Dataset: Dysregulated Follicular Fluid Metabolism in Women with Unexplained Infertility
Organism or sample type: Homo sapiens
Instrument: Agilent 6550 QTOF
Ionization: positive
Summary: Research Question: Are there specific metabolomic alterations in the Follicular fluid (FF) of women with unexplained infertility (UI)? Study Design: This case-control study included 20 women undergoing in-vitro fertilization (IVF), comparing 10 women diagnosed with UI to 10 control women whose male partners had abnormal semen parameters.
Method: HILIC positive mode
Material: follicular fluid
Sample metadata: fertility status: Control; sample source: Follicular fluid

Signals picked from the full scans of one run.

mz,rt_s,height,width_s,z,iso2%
192.054,454,8.3e3,22,-,-
166.051,454,4.4e3,36,-,-
178.052,454,2.9e3,28,-,-
921.901,454,2.5e3,15,2,-
788.349,454,2.3e3,17,-,-
141.137,454,1.7e3,17,-,-
991.348,460,6.9e3,17,-,-
164.035,460,3.0e3,22,-,-
112.098,460,2.2e3,17,-,-
993.347,460,2.1e3,15,-,-
247.090,462,7.4e3,22,-,-
521.225,466,8.2e3,17,-,-
847.371,466,7.5e3,13,-,-
547.258,466,7.0e3,18,-,-
582.227,466,5.9e3,13,-,-
415.210,466,5.5e3,39,-,-
176.101,470,7.9e3,28,-,-
338.170,470,7.7e3,25,-,-
158.090,470,5.1e3,28,-,-
189.131,470,4.8e3,21,-,-
492.244,470,3.0e3,150,-,-
299.041,470,2.6e3,14,-,-
409.242,470,2.4e3,29,-,-
312.193,470,2.2e3,21,-,-
383.230,470,2.2e3,73,-,-
537.300,470,2.0e3,62,-,-
523.286,470,2.0e3,140,-,-
464.249,470,2.0e3,150,-,-
363.202,470,2.0e3,86,-,-
565.296,470,1.9e3,144,-,-
539.282,470,1.8e3,144,-,-
448.255,470,1.7e3,133,-,-
434.239,470,1.7e3,46,-,-
130.093,473,7.4e3,18,-,-
295.129,473,5.9e3,14,-,-
403.024,473,5.8e3,21,-,-
381.031,473,5.5e3,18,-,-
353.196,473,5.0e3,21,-,-
409.207,473,4.6e3,73,-,-
468.244,473,4.4e3,150,-,-
189.158,473,4.4e3,18,-,-
393.212,473,3.6e3,150,-,-
340.187,473,3.5e3,35,-,-
500.992,473,3.1e3,20,-,-
522.982,473,2.9e3,20,-,-
203.148,473,2.8e3,21,-,-
466.264,473,2.7e3,144,-,-
146.116,473,2.6e3,32,-,-
620.949,473,2.3e3,17,-,-
229.152,473,2.2e3,54,-,-
114.104,473,2.1e3,21,-,-
397.007,473,1.9e3,17,-,-
598.961,473,1.6e3,17,-,-
642.938,473,1.5e3,17,-,-
171.075,476,7.3e3,17,-,-
367.165,476,4.8e3,29,-,-
278.121,476,3.4e3,14,-,-
104.069,476,3.1e3,14,-,-
246.131,476,2.9e3,46,-,-
206.100,476,2.6e3,17,-,-
311.195,476,2.3e3,150,-,-
255.136,476,2.2e3,153,-,-
140.069,476,1.7e3,102,-,-
127.022,476,1.7e3,67,-,-
100.111,476,1.6e3,17,-,-
325.145,476,1.2e3,14,-,-
226.069,480,8.4e3,17,-,-
245.111,480,7.6e3,17,-,-
141.064,480,7.1e3,20,-,-
228.085,480,6.5e3,22,-,-
164.069,480,6.2e3,17,-,-
331.108,480,5.8e3,17,-,-
106.064,480,5.5e3,17,-,-
209.090,480,5.5e3,25,-,-
210.075,480,5.3e3,22,-,-
244.125,480,5.3e3,14,-,-
227.099,480,4.7e3,14,-,-
162.053,480,4.5e3,22,-,-
180.065,480,4.2e3,14,-,-
353.153,480,4.0e3,14,-,-
220.059,480,3.9e3,14,-,-
118.063,480,3.7e3,25,-,-
146.058,480,3.6e3,22,-,-
335.154,480,3.5e3,46,-,-
136.073,480,3.3e3,47,-,-
166.085,480,3.0e3,149,-,-
193.095,480,2.9e3,18,-,-
162.073,480,2.6e3,18,-,-
331.145,480,2.1e3,89,-,-
204.121,480,1.9e3,54,-,-
197.098,480,1.6e3,17,-,-
260.146,484,2.8e3,38,-,-
132.075,484,2.6e3,65,-,-
335.178,484,2.3e3,50,-,-
142.048,484,2.2e3,25,-,-
160.131,484,2.1e3,82,-,-
179.082,484,2.1e3,159,-,-
307.112,484,1.8e3,18,-,-
174.053,484,1.5e3,14,-,-
377.220,484,1.4e3,75,-,-
